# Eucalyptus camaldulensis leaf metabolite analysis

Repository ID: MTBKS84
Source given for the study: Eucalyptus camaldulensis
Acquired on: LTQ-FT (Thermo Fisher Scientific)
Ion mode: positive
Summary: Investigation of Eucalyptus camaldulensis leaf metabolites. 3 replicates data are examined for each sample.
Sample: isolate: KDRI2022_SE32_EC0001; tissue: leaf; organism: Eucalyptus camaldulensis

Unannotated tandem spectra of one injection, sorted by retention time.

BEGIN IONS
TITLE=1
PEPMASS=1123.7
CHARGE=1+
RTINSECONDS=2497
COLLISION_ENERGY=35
863.5 3
994.6 8
1037.6 4
1065.6 100
1066.6 3
1095.7 4
1105.7 25
END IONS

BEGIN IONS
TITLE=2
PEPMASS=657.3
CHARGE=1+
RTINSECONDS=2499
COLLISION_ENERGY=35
275.2 4
346.2 2
363.3 41
407.1 100
613.3 3
END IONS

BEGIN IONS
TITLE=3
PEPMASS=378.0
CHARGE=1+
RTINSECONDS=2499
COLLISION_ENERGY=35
310.0 100
END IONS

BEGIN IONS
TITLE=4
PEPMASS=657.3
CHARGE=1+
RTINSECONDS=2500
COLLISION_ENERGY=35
275.1 4
346.2 3
363.2 40
407.1 100
613.4 3
END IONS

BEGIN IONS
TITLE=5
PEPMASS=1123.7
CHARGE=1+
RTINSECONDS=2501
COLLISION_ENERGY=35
863.6 2
994.6 7
1037.6 4
1065.6 100
1066.7 3
1095.7 4
1105.7 24
END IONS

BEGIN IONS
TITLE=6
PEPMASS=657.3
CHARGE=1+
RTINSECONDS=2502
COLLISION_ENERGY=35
275.1 4
346.3 3
363.2 41
407.1 100
613.2 3
END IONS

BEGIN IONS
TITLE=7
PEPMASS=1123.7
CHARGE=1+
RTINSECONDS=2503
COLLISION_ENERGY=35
863.4 2
994.5 8
1037.6 4
1065.6 100
1066.7 4
1095.6 3
1105.7 25
END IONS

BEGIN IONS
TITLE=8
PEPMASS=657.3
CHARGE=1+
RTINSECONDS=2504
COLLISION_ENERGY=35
275.2 4
346.2 3
363.2 41
407.1 100
613.3 2
END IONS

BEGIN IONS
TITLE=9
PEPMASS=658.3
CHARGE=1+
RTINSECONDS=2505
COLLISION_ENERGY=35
275.2 5
276.2 3
347.3 2
363.2 30
364.3 40
407.2 66
408.2 100
614.3 8
END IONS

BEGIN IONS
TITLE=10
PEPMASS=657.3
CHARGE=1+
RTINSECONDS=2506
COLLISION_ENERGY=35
275.2 4
346.3 3
363.2 39
407.2 100
613.3 2
END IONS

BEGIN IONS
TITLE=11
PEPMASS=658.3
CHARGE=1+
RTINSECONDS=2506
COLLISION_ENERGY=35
275.1 5
276.2 3
346.2 2
347.2 2
363.2 32
364.3 41
407.1 64
408.2 100
614.4 8
END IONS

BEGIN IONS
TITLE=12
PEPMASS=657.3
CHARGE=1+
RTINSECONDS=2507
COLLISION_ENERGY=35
275.1 4
346.2 3
363.2 40
407.1 100
613.2 3
END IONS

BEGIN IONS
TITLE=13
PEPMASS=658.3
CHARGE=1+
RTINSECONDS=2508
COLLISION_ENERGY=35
275.1 4
276.3 4
347.3 2
363.3 30
364.2 41
407.1 65
408.1 100
614.2 7
END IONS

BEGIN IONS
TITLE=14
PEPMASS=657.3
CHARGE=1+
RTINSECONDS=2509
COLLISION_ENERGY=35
275.1 4
346.2 3
363.2 38
407.1 100
613.3 3
END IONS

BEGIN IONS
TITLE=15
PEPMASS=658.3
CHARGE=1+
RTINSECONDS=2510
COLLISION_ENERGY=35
275.1 5
276.2 3
347.3 3
363.2 30
364.3 41
407.1 63
408.2 100
614.2 8
END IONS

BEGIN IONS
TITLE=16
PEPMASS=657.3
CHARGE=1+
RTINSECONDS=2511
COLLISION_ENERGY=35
275.2 5
346.2 3
363.2 40
407.1 100
613.3 3
END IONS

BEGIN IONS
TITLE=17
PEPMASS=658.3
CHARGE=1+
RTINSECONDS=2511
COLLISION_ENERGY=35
275.2 6
276.2 3
347.3 3
363.2 30
364.3 42
407.2 65
408.2 100
614.3 8
END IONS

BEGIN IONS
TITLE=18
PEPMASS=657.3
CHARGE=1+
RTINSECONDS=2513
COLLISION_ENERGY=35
275.1 5
346.3 3
363.3 39
407.1 100
END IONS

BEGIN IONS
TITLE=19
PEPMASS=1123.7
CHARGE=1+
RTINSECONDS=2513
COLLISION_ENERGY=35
863.4 2
994.6 7
1037.6 4
1065.6 100
1066.6 3
1095.6 3
1105.7 24
END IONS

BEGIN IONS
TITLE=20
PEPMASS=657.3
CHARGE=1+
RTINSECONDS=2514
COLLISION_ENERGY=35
275.2 4
346.2 3
363.2 40
407.1 100
613.3 3
END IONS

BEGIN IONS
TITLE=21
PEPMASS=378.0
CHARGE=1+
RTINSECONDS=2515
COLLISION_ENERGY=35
310.0 100
END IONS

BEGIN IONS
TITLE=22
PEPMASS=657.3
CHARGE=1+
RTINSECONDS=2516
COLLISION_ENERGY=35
275.1 4
346.3 2
363.2 38
407.1 100
613.3 3
END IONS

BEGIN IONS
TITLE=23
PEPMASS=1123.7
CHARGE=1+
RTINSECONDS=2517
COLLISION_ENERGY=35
863.6 2
994.6 7
1037.7 4
1065.6 100
1066.6 3
1095.6 3
1105.7 22
END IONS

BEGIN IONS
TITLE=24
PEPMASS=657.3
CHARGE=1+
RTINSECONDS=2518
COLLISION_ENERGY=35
275.2 3
346.3 2
363.2 32
407.1 100
613.3 3
END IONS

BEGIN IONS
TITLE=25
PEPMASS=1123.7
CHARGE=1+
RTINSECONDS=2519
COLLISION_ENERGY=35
863.6 2
994.6 8
1037.6 4
1065.6 100
1066.6 4
1095.7 3
1105.6 25
END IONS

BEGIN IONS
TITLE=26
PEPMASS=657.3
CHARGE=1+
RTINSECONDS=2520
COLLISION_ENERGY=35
275.2 3
346.2 2
363.2 33
407.1 100
613.4 3
END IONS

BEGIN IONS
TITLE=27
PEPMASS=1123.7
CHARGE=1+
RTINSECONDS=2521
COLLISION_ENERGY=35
863.6 2
994.6 7
1037.6 4
1065.6 100
1066.7 3
1095.6 4
1105.7 25
END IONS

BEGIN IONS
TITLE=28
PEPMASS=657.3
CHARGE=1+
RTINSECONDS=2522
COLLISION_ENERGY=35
275.2 3
346.2 2
363.2 31
407.1 100
613.3 3
END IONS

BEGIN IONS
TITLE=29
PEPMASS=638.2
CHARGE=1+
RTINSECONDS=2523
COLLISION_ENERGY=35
288.1 8
316.3 3
344.2 49
388.1 100
594.3 3
END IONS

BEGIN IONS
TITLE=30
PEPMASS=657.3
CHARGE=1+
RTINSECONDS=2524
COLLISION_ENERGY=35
275.1 3
346.2 2
363.2 31
407.2 100
613.3 2
END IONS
